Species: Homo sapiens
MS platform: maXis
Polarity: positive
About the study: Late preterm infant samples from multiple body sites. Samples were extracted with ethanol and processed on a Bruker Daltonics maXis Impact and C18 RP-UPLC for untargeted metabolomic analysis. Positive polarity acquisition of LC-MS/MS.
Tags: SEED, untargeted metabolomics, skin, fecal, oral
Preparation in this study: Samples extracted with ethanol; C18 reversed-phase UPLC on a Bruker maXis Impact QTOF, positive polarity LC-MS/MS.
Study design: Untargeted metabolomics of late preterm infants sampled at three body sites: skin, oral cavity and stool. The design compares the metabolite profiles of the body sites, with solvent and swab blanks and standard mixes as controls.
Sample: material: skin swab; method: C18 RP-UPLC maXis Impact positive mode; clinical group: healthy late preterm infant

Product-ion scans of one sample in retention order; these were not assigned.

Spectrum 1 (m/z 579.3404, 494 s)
strong (>30%): 180.993 235.005 263.001
medium (5-30%): 199.004 219.010 237.058 244.990 264.003 319.064 449.203

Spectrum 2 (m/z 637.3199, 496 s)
strong (>30%): 393.095 581.254 582.259 637.317
medium (5-30%): 147.119 325.207 337.030 525.191 526.198 583.261

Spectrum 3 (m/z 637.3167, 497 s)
strong (>30%): 393.094 525.191 581.254 582.257 637.317
medium (5-30%): 147.119 325.202 337.030 337.113 526.193

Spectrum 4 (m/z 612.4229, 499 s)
strong (>30%): 612.425
weak (<5%): 180.994 269.146 283.268 315.101 317.182 389.183 609.413 609.865 610.421

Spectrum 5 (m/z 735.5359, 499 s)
strong (>30%): 735.539
medium (5-30%): 337.115 538.449 556.463 557.470 732.487 733.450 733.492

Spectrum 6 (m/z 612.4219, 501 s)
strong (>30%): 612.423
weak (<5%): 117.092 259.038 269.141 283.270 315.103 317.181 609.352 609.423 610.411

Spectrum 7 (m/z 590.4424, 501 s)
strong (>30%): 587.421 588.427
medium (5-30%): 117.092 175.137 397.229 411.370
weak (<5%): 143.036 209.062 379.214 533.260

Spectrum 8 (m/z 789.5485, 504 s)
strong (>30%): 789.546
weak (<5%): 310.290 337.111 365.145 445.239 475.325 476.324 477.351 551.322 787.537

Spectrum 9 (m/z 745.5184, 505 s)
strong (>30%): 745.519
weak (<5%): 309.286 310.288 742.518 743.514 743.973

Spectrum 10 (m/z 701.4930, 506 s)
strong (>30%): 701.493
weak (<5%): 99.083 115.077 309.285 337.094 365.144 419.233 698.498 699.459 699.498

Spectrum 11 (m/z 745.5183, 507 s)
strong (>30%): 745.520
medium (5-30%): 743.504
weak (<5%): 742.432 743.429

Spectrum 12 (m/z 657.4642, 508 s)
strong (>30%): 657.466
weak (<5%): 337.103 338.115 339.118 611.413 611.922 654.387 655.388 655.455

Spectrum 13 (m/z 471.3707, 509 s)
strong (>30%): 471.375
medium (5-30%): 307.112 469.366
weak (<5%): 337.113 425.339

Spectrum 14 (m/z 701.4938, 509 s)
strong (>30%): 701.495
medium (5-30%): 365.143
weak (<5%): 117.092 133.088 337.106 698.496 699.448 699.495

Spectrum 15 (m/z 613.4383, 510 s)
strong (>30%): 613.438
medium (5-30%): 611.416 611.916
weak (<5%): 311.288 317.178 610.355 610.408

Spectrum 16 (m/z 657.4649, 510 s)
strong (>30%): 657.465
medium (5-30%): 655.443
weak (<5%): 338.114 339.121

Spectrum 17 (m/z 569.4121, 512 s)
strong (>30%): 569.412
weak (<5%): 311.296 368.363 567.372 567.866

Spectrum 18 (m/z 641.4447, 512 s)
strong (>30%): 641.445
medium (5-30%): 325.205 337.112
weak (<5%): 117.092 305.162 326.209 638.415 639.395 639.457 639.894

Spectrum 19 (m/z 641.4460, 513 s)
strong (>30%): 641.444
medium (5-30%): 325.205 337.112
weak (<5%): 175.137 305.168 326.206 389.258 638.412 639.393 639.444

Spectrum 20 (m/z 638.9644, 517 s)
strong (>30%): 325.205 337.111
medium (5-30%): 157.115 175.137 311.303 326.204 338.106 635.425 637.413

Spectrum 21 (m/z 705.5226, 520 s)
strong (>30%): 365.142 705.522
medium (5-30%): 117.091 175.138 337.110 366.146 542.449 702.537 703.501
weak (<5%): 365.045

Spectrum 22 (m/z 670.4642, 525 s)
strong (>30%): 670.465
weak (<5%): 117.093 233.188 337.107 365.140 667.399 667.470 667.519 668.417 668.521

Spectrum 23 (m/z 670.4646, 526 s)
strong (>30%): 670.465
weak (<5%): 117.092 325.204 365.139 447.304 667.406 667.458 667.533 668.409 668.519

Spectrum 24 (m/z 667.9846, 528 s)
strong (>30%): 175.136 325.205 365.142 389.262 664.480 665.493
medium (5-30%): 337.112 447.303 505.342 563.377

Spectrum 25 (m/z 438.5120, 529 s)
strong (>30%): 438.511
medium (5-30%): 438.449
weak (<5%): 437.344

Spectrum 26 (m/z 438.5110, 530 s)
strong (>30%): 438.511
weak (<5%): 285.226

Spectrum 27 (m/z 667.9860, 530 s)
strong (>30%): 325.203 337.112 365.142 366.151 505.345 664.481 665.399 665.494
medium (5-30%): 117.092 175.137

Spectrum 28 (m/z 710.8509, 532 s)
strong (>30%): 365.143 366.145
medium (5-30%): 87.048 108.088 115.077 117.092 157.123 337.113 707.494 708.495

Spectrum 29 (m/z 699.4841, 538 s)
strong (>30%): 699.485
weak (<5%): 117.093 175.137 184.075 313.209 389.253 447.301 459.328 563.372 697.462

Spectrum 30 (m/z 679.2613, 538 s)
strong (>30%): 337.110 365.141
medium (5-30%): 117.093 338.115 366.145
weak (<5%): 99.082 108.087 157.126 175.136 367.151
